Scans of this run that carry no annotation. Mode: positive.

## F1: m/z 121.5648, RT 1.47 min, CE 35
strong (>30%): 61.0395
weak (<5%): 62.0429

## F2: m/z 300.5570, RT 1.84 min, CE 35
strong (>30%): 162.0219
medium (5-30%): 130.0498
weak (<5%): 74.0059 84.0443 116.0165 120.0113 120.9954 163.0258

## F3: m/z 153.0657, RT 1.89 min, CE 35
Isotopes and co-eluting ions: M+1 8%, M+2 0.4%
strong (>30%): 153.0658
weak (<5%): 136.0393

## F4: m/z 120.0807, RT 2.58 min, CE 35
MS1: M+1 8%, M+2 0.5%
strong (>30%): 61.0396
medium (5-30%): 120.0807

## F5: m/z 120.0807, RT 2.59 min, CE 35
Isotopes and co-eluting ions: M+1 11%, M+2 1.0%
strong (>30%): 61.0395
medium (5-30%): 120.0806

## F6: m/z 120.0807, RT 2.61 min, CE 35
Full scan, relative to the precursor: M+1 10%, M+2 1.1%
strong (>30%): 61.0395
weak (<5%): 120.0806

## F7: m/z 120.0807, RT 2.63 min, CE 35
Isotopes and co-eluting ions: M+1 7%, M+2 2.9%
strong (>30%): 61.0395
weak (<5%): 120.0807

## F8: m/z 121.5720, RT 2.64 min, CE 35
strong (>30%): 61.0395
weak (<5%): 62.0429

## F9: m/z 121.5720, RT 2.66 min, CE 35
strong (>30%): 61.0395
weak (<5%): 62.0429

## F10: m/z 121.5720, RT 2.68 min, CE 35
strong (>30%): 61.0395
weak (<5%): 62.0429

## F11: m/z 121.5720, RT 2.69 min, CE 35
strong (>30%): 61.0395
weak (<5%): 62.0429

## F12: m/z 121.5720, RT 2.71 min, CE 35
strong (>30%): 61.0395
weak (<5%): 62.0429

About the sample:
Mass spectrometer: Thermo Orbitrap Exploris 480
Run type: pooled QC
Sample: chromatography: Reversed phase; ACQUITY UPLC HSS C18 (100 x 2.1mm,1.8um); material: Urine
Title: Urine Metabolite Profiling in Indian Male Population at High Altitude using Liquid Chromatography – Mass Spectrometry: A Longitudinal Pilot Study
